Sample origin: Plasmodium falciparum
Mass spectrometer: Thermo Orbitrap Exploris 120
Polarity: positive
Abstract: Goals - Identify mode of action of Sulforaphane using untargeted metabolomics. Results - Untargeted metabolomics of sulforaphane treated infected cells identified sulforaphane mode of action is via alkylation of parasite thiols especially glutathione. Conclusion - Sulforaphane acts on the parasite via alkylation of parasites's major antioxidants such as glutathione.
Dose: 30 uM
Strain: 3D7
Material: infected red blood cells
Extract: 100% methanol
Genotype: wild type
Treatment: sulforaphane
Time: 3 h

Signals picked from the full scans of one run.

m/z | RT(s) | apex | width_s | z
923.398 | 472 | 4.4e5 | 18 | 1
500.190 | 472 | 4.2e5 | 43 | -
511.288 | 472 | 3.2e5 | 20 | -
760.200 | 473 | 8.2e5 | 7 | -
804.349 | 473 | 6.7e5 | 17 | -
878.709 | 473 | 4.3e5 | 9 | -
192.138 | 473 | 4.1e5 | 43 | -
791.626 | 474 | 4.3e5 | 14 | -
239.134 | 474 | 4.1e5 | 5 | -
855.978 | 475 | 6.8e5 | 6 | -
235.075 | 475 | 4.2e5 | 25 | -
924.483 | 475 | 7.2e5 | 18 | -
855.100 | 475 | 5.3e5 | 18 | -
383.138 | 475 | 2.9e5 | 11 | -
821.848 | 475 | 2.6e5 | 10 | -
738.289 | 476 | 1.1e6 | 24 | -
302.125 | 476 | 1.1e6 | 8 | -
678.350 | 476 | 8.8e5 | 18 | -
245.186 | 476 | 5.6e5 | 11 | -
477.234 | 476 | 4.5e5 | 5 | -
200.128 | 476 | 4.5e5 | 21 | -
227.168 | 476 | 3.4e5 | 9 | -
687.201 | 476 | 2.9e5 | 19 | -
239.123 | 477 | 6.8e5 | 6 | -
476.329 | 477 | 5.4e5 | 21 | -
239.148 | 477 | 4.4e5 | 8 | -
940.898 | 477 | 3.4e5 | 10 | -
977.398 | 477 | 3.0e5 | 5 | -
760.538 | 478 | 1.8e6 | 9 | -
277.062 | 478 | 7.2e5 | 41 | -
885.410 | 478 | 2.8e5 | 25 | -
499.187 | 479 | 2.2e6 | 44 | -
760.645 | 479 | 1.8e6 | 6 | -
138.043 | 479 | 1.0e6 | 11 | -
182.104 | 479 | 6.6e5 | 8 | -
679.551 | 479 | 5.5e5 | 11 | -
412.797 | 479 | 2.7e5 | 9 | -
273.084 | 480 | 1.4e6 | 8 | -
684.883 | 480 | 7.7e5 | 14 | -
636.402 | 480 | 3.3e5 | 8 | -
168.077 | 480 | 2.9e5 | 11 | -
977.831 | 481 | 4.6e5 | 15 | -
472.176 | 481 | 2.8e5 | 5 | -
582.344 | 481 | 2.8e5 | 9 | -
441.254 | 482 | 1.2e6 | 15 | -
145.134 | 482 | 9.4e5 | 11 | -
452.322 | 482 | 4.8e5 | 117 | -
759.223 | 482 | 3.8e5 | 75 | -
375.145 | 483 | 2.5e6 | 13 | 1
475.326 | 483 | 1.8e6 | 32 | -
975.385 | 483 | 1.7e6 | 56 | 1
926.391 | 483 | 5.4e5 | 35 | -
739.282 | 483 | 5.2e5 | 10 | -
760.089 | 483 | 5.0e5 | 13 | 1
213.087 | 483 | 3.9e5 | 13 | -
370.110 | 483 | 3.0e5 | 16 | -
491.299 | 483 | 3.0e5 | 12 | -
542.428 | 483 | 2.4e5 | 4 | -
684.482 | 484 | 1.1e6 | 5 | -
923.814 | 484 | 6.8e5 | 7 | 1
845.844 | 484 | 3.5e5 | 9 | -
112.050 | 484 | 3.2e5 | 6 | -
182.190 | 484 | 2.9e5 | 35 | -
129.102 | 484 | 2.7e5 | 12 | -
581.341 | 485 | 8.2e5 | 15 | -
964.393 | 485 | 5.3e5 | 14 | 2
285.167 | 485 | 4.7e5 | 26 | -
213.095 | 485 | 3.6e5 | 21 | -
760.424 | 486 | 1.5e6 | 11 | -
684.582 | 486 | 1.3e6 | 11 | -
515.161 | 486 | 8.1e5 | 29 | -
820.847 | 486 | 5.9e5 | 7 | -
538.119 | 486 | 2.4e5 | 5 | -
760.868 | 486 | 8.9e5 | 9 | -
855.726 | 486 | 7.5e5 | 4 | -
845.342 | 486 | 5.8e5 | 10 | -
239.144 | 486 | 4.8e5 | 6 | -
760.361 | 486 | 4.4e5 | 11 | -
239.043 | 486 | 4.2e5 | 11 | -
455.225 | 486 | 3.0e5 | 5 | -
684.783 | 487 | 1.4e6 | 7 | -
452.199 | 487 | 5.8e5 | 39 | -
765.383 | 487 | 5.7e5 | 16 | -
940.398 | 487 | 5.3e5 | 21 | 2
239.027 | 487 | 4.1e5 | 5 | -
453.327 | 487 | 3.9e5 | 10 | -
855.224 | 489 | 9.0e5 | 12 | -
159.149 | 489 | 7.5e5 | 11 | -
176.128 | 489 | 7.0e5 | 13 | -
221.096 | 489 | 5.0e5 | 26 | -
187.108 | 489 | 3.2e5 | 18 | -
821.349 | 490 | 3.9e5 | 16 | -
239.090 | 491 | 2.2e6 | 21 | -
760.645 | 491 | 1.8e6 | 14 | -
612.182 | 491 | 8.4e5 | 16 | -
130.050 | 491 | 5.0e5 | 20 | -
119.302 | 491 | 3.1e5 | 9 | -
977.385 | 491 | 2.9e5 | 7 | -
1033.103 | 492 | 7.5e5 | 8 | -
477.253 | 492 | 5.3e5 | 7 | -
239.023 | 492 | 3.8e5 | 6 | -
203.086 | 493 | 1.8e6 | 31 | -
239.079 | 493 | 1.4e6 | 18 | -
780.851 | 493 | 1.3e6 | 13 | 2
203.081 | 493 | 1.3e6 | 24 | -
1033.770 | 493 | 1.3e6 | 5 | 1
337.679 | 493 | 8.9e5 | 7 | -
239.155 | 493 | 7.4e5 | 8 | -
977.256 | 493 | 7.0e5 | 10 | -
243.106 | 493 | 6.4e5 | 25 | -
239.159 | 493 | 5.4e5 | 9 | -
152.038 | 493 | 4.6e5 | 15 | -
585.442 | 493 | 4.2e5 | 5 | -
80.037 | 493 | 4.2e5 | 10 | -
453.193 | 493 | 4.1e5 | 19 | -
845.844 | 493 | 3.7e5 | 5 | -
243.101 | 493 | 3.5e5 | 10 | -
812.544 | 494 | 6.2e5 | 19 | -
772.586 | 494 | 2.6e5 | 5 | -
465.275 | 495 | 2.3e6 | 27 | -
328.190 | 495 | 1.2e6 | 38 | -
477.240 | 495 | 9.0e5 | 15 | -
955.903 | 495 | 9.0e5 | 12 | 2
1034.102 | 495 | 8.1e5 | 22 | -
719.296 | 495 | 4.9e5 | 11 | -
836.853 | 495 | 4.6e5 | 12 | -
477.152 | 495 | 4.4e5 | 7 | -
412.711 | 495 | 4.1e5 | 7 | -
684.683 | 496 | 1.1e6 | 8 | -
350.186 | 496 | 5.0e5 | 61 | -
477.175 | 496 | 1.9e6 | 21 | -
781.851 | 496 | 8.2e5 | 9 | -
835.853 | 497 | 1.8e6 | 21 | -
760.758 | 497 | 1.7e6 | 13 | -
760.868 | 497 | 1.4e6 | 6 | -
272.106 | 497 | 9.1e5 | 7 | -
481.196 | 497 | 8.5e5 | 23 | -
79.590 | 497 | 8.1e5 | 23 | -
99.092 | 497 | 4.3e5 | 16 | -
846.398 | 498 | 2.6e6 | 14 | 1
855.601 | 498 | 1.7e6 | 4 | -
1033.436 | 498 | 1.3e6 | 16 | -
855.476 | 498 | 1.3e6 | 15 | -
481.206 | 498 | 1.0e6 | 17 | -
584.438 | 498 | 1.0e6 | 14 | -
899.900 | 498 | 7.5e5 | 15 | -
855.350 | 499 | 2.0e6 | 10 | -
105.934 | 499 | 7.8e5 | 23 | -
237.090 | 499 | 7.4e5 | 26 | -
977.543 | 499 | 6.6e5 | 11 | -
422.178 | 499 | 5.2e5 | 14 | -
900.401 | 499 | 3.8e5 | 13 | -
760.312 | 500 | 1.2e6 | 11 | -
760.201 | 500 | 8.7e5 | 13 | -
472.358 | 501 | 5.6e5 | 27 | -
820.848 | 501 | 5.5e5 | 20 | -
76.076 | 501 | 4.7e5 | 13 | -
957.402 | 501 | 4.5e5 | 26 | -
81.977 | 501 | 4.5e5 | 19 | -
477.240 | 502 | 1.0e6 | 8 | -
715.805 | 502 | 5.1e5 | 16 | -
476.329 | 502 | 4.6e5 | 9 | -
515.225 | 502 | 4.6e5 | 13 | -
297.159 | 502 | 4.4e5 | 12 | -
466.278 | 502 | 4.4e5 | 26 | -
79.701 | 502 | 3.9e5 | 23 | -
292.133 | 503 | 8.3e5 | 11 | -
1032.769 | 503 | 8.3e5 | 16 | -
242.099 | 503 | 6.3e5 | 26 | -
419.214 | 503 | 5.4e5 | 14 | -
99.091 | 503 | 4.4e5 | 23 | -
213.094 | 503 | 3.5e5 | 6 | -
537.166 | 504 | 6.4e5 | 20 | -
452.199 | 504 | 6.3e5 | 12 | -
739.281 | 504 | 4.8e5 | 14 | -
698.255 | 504 | 4.3e5 | 10 | -
477.154 | 504 | 4.1e5 | 10 | -
684.582 | 505 | 1.4e6 | 6 | -
186.112 | 505 | 9.8e5 | 10 | -
1034.435 | 505 | 4.8e5 | 17 | -
760.362 | 505 | 4.5e5 | 11 | -
753.260 | 505 | 4.4e5 | 42 | -
354.079 | 505 | 3.7e5 | 7 | -
400.175 | 507 | 6.6e5 | 13 | -
262.148 | 507 | 6.3e5 | 16 | -
737.342 | 507 | 6.3e5 | 10 | -
939.896 | 507 | 5.7e5 | 12 | 2
239.016 | 507 | 5.0e5 | 14 | -
818.367 | 507 | 2.5e5 | 6 | -
855.225 | 507 | 9.4e5 | 9 | -
977.831 | 507 | 4.7e5 | 8 | -
1000.690 | 507 | 2.8e5 | 8 | -
119.302 | 507 | 2.6e5 | 5 | -
499.244 | 508 | 2.1e6 | 16 | 1
239.121 | 508 | 1.8e6 | 3 | -
511.761 | 508 | 1.4e6 | 17 | -
248.149 | 508 | 9.2e5 | 15 | -
162.076 | 508 | 8.9e5 | 14 | -
744.554 | 508 | 4.8e5 | 59 | -
501.114 | 508 | 4.5e5 | 11 | -
719.304 | 508 | 4.4e5 | 6 | -
453.193 | 508 | 3.3e5 | 11 | -
80.037 | 508 | 2.7e5 | 7 | -
766.538 | 508 | 2.7e5 | 7 | -
342.054 | 508 | 2.5e5 | 7 | -
102.128 | 509 | 1.0e6 | 84 | -
356.185 | 509 | 9.6e5 | 12 | -
926.392 | 509 | 5.0e5 | 15 | -
213.093 | 509 | 3.4e5 | 25 | -
690.289 | 509 | 3.3e5 | 5 | -
855.852 | 510 | 1.0e6 | 5 | -
734.279 | 510 | 3.0e5 | 12 | -
821.349 | 510 | 2.8e5 | 6 | -
137.046 | 511 | 7.8e5 | 18 | -
512.262 | 511 | 5.6e5 | 16 | -
199.181 | 511 | 5.3e5 | 40 | -
855.977 | 511 | 3.4e5 | 5 | -
796.590 | 511 | 2.5e5 | 9 | -
688.293 | 512 | 2.0e6 | 64 | 1
342.169 | 512 | 1.7e6 | 68 | -
684.382 | 512 | 1.1e6 | 24 | 2
570.423 | 512 | 4.8e5 | 14 | -
413.790 | 512 | 4.6e5 | 12 | -
977.687 | 512 | 4.2e5 | 13 | -
212.088 | 512 | 4.2e5 | 6 | -
471.354 | 513 | 1.8e6 | 60 | -
622.287 | 513 | 1.8e6 | 10 | -
269.088 | 513 | 6.9e5 | 8 | -
463.219 | 513 | 6.3e5 | 11 | -
425.207 | 513 | 5.4e5 | 16 | -
389.255 | 513 | 4.9e5 | 28 | -
241.113 | 513 | 4.8e5 | 9 | -
455.217 | 513 | 4.7e5 | 16 | -
212.088 | 513 | 4.5e5 | 8 | -
454.848 | 513 | 4.5e5 | 9 | -
522.782 | 513 | 4.4e5 | 10 | -
393.311 | 513 | 4.0e5 | 35 | -
507.186 | 513 | 3.9e5 | 11 | -
701.318 | 513 | 3.3e5 | 5 | -
192.138 | 513 | 2.9e5 | 14 | -
759.638 | 513 | 2.7e5 | 26 | -
972.672 | 513 | 2.7e5 | 12 | -
453.327 | 514 | 9.4e5 | 37 | -
372.196 | 514 | 7.9e5 | 8 | -
131.118 | 514 | 4.6e5 | 44 | -
327.170 | 514 | 4.5e5 | 17 | -
1026.715 | 514 | 3.2e5 | 11 | -
679.463 | 514 | 2.9e5 | 23 | -
174.128 | 514 | 2.5e5 | 17 | -
90.091 | 515 | 2.5e6 | 14 | -
504.328 | 515 | 3.6e5 | 14 | -
536.250 | 515 | 3.6e5 | 10 | -
372.206 | 515 | 3.5e5 | 7 | -
500.190 | 515 | 2.8e5 | 5 | -
374.237 | 516 | 2.3e6 | 164 | -
261.088 | 516 | 1.9e6 | 25 | 1
230.248 | 516 | 1.4e6 | 46 | 1
75.613 | 516 | 1.4e6 | 175 | -
684.482 | 516 | 1.0e6 | 10 | -
453.364 | 516 | 9.2e5 | 153 | 1
235.165 | 516 | 8.9e5 | 8 | -
710.275 | 516 | 7.2e5 | 7 | 1
222.112 | 516 | 6.7e5 | 43 | -
556.265 | 516 | 6.2e5 | 8 | -
679.550 | 516 | 6.0e5 | 45 | -
462.851 | 516 | 5.6e5 | 14 | -
213.095 | 516 | 5.4e5 | 8 | -
340.273 | 516 | 5.1e5 | 7 | -
785.653 | 516 | 4.5e5 | 24 | -
623.290 | 516 | 4.2e5 | 12 | -
280.139 | 516 | 4.1e5 | 22 | -
801.684 | 516 | 2.7e5 | 28 | -
720.554 | 516 | 2.6e5 | 25 | -
760.312 | 517 | 1.3e6 | 6 | -
790.623 | 517 | 1.2e6 | 35 | -
309.130 | 517 | 7.0e5 | 15 | -
812.616 | 517 | 6.7e5 | 26 | 1
349.766 | 517 | 6.4e5 | 31 | -
775.605 | 517 | 5.9e5 | 22 | -
788.670 | 517 | 5.9e5 | 31 | -
809.588 | 517 | 5.7e5 | 24 | -
343.190 | 517 | 5.4e5 | 15 | -
778.317 | 517 | 4.0e5 | 12 | -
812.672 | 517 | 3.7e5 | 52 | -
836.617 | 517 | 3.6e5 | 24 | -
598.417 | 517 | 2.9e5 | 30 | -
238.099 | 517 | 2.8e5 | 29 | -
612.557 | 517 | 2.5e5 | 95 | -
484.386 | 517 | 2.5e5 | 44 | -
760.221 | 517 | 2.4e5 | 28 | -
735.573 | 517 | 1.5e6 | 44 | -
684.683 | 517 | 1.0e6 | 12 | -
644.362 | 517 | 9.8e5 | 13 | 1
86.060 | 517 | 7.6e5 | 21 | -
277.062 | 517 | 7.1e5 | 26 | -
132.098 | 517 | 6.4e5 | 4 | -
119.083 | 517 | 6.0e5 | 10 | -
679.543 | 517 | 5.4e5 | 15 | -
756.554 | 517 | 4.9e5 | 22 | -
790.560 | 517 | 4.6e5 | 30 | -
132.105 | 517 | 4.4e5 | 13 | -
747.573 | 517 | 4.3e5 | 25 | 1
595.276 | 517 | 4.0e5 | 9 | -
817.707 | 517 | 3.3e5 | 25 | -
132.106 | 517 | 3.1e5 | 8 | -
279.093 | 517 | 3.0e5 | 38 | -
465.212 | 517 | 2.7e5 | 7 | -
806.570 | 517 | 2.5e5 | 22 | -
799.669 | 517 | 2.5e5 | 13 | -
435.332 | 517 | 2.4e5 | 9 | -
118.089 | 518 | 1.6e6 | 8 | -
132.105 | 518 | 7.5e5 | 8 | -
514.312 | 518 | 5.5e5 | 13 | -
766.538 | 518 | 4.3e5 | 21 | -
358.270 | 518 | 3.4e5 | 9 | -
499.136 | 518 | 2.7e5 | 7 | -
683.264 | 518 | 2.6e5 | 9 | -
684.182 | 518 | 2.4e5 | 10 | -
762.591 | 519 | 2.7e6 | 31 | 1
733.557 | 519 | 4.8e5 | 31 | -
87.625 | 519 | 3.7e5 | 12 | -
300.278 | 519 | 3.7e5 | 37 | -
733.622 | 519 | 3.0e5 | 33 | -
740.522 | 519 | 2.5e5 | 78 | -
318.166 | 520 | 1.4e6 | 14 | 1
787.669 | 520 | 1.3e6 | 30 | -
810.602 | 520 | 1.2e6 | 26 | -
84.510 | 520 | 1.1e6 | 31 | -
584.438 | 520 | 7.9e5 | 14 | 1
84.622 | 520 | 4.4e5 | 26 | -
472.176 | 520 | 4.4e5 | 12 | -
977.400 | 520 | 4.1e5 | 5 | -
736.576 | 520 | 3.8e5 | 25 | -
786.165 | 520 | 3.8e5 | 19 | -
780.554 | 520 | 3.7e5 | 27 | 1
788.544 | 520 | 3.7e5 | 43 | -
558.287 | 520 | 3.2e5 | 5 | -
529.254 | 520 | 3.1e5 | 12 | -
179.035 | 520 | 3.1e5 | 42 | -
398.204 | 520 | 3.0e5 | 15 | -
298.151 | 521 | 1.2e6 | 14 | 1
747.271 | 521 | 7.9e5 | 12 | 1
340.245 | 521 | 6.0e5 | 17 | -
731.606 | 521 | 5.1e5 | 27 | 1
276.101 | 521 | 4.3e5 | 15 | -
684.281 | 521 | 4.0e5 | 10 | -
841.716 | 521 | 3.6e5 | 20 | -
453.371 | 521 | 3.0e5 | 18 | -
133.099 | 521 | 2.8e5 | 13 | -
706.538 | 521 | 2.7e5 | 21 | -
359.229 | 521 | 2.5e5 | 8 | -
194.085 | 522 | 9.5e5 | 29 | -
340.272 | 522 | 4.3e5 | 15 | -
237.196 | 522 | 3.4e5 | 26 | -
772.585 | 522 | 3.2e5 | 34 | -
365.207 | 522 | 2.5e5 | 17 | -
173.128 | 522 | 2.5e5 | 14 | -
808.585 | 523 | 1.0e6 | 29 | -
524.394 | 523 | 3.2e5 | 9 | -
742.538 | 523 | 2.8e5 | 20 | -
557.785 | 523 | 2.5e5 | 18 | -
214.082 | 523 | 2.5e5 | 10 | -
782.569 | 524 | 1.2e6 | 37 | -
212.088 | 524 | 9.3e5 | 14 | -
453.323 | 524 | 8.8e5 | 154 | -
679.473 | 524 | 5.8e5 | 165 | -
227.168 | 524 | 4.3e5 | 15 | -
375.239 | 524 | 3.5e5 | 38 | -
172.116 | 524 | 3.2e5 | 83 | -
263.608 | 524 | 2.7e5 | 14 | -
227.114 | 525 | 2.2e6 | 18 | 1
348.257 | 525 | 3.1e5 | 16 | -
855.099 | 525 | 2.5e5 | 6 | -
684.583 | 526 | 8.4e5 | 6 | -
370.110 | 526 | 6.5e5 | 16 | -
161.092 | 526 | 4.8e5 | 18 | -
855.977 | 526 | 2.8e5 | 5 | -
114.066 | 526 | 2.7e5 | 17 | -
423.183 | 527 | 1.5e6 | 21 | 1
439.183 | 527 | 5.9e5 | 13 | -
760.980 | 527 | 4.3e5 | 25 | -
260.106 | 527 | 3.9e5 | 16 | -
202.144 | 527 | 3.3e5 | 15 | -
243.170 | 527 | 3.2e5 | 17 | -
139.050 | 527 | 2.6e5 | 16 | -
340.273 | 527 | 5.0e5 | 15 | 2
331.254 | 527 | 2.6e5 | 12 | -
684.482 | 528 | 8.8e5 | 5 | -
70.065 | 528 | 2.7e5 | 9 | -
428.276 | 528 | 2.6e5 | 16 | -
234.077 | 529 | 2.0e6 | 18 | -
184.064 | 529 | 8.1e5 | 11 | -
213.095 | 529 | 7.6e5 | 16 | -
214.099 | 529 | 6.7e5 | 30 | -
355.172 | 529 | 5.9e5 | 16 | -
445.165 | 529 | 4.3e5 | 14 | -
855.852 | 529 | 4.0e5 | 12 | -
622.348 | 529 | 3.7e5 | 10 | -
215.094 | 529 | 3.2e5 | 32 | -
235.689 | 529 | 3.2e5 | 10 | -
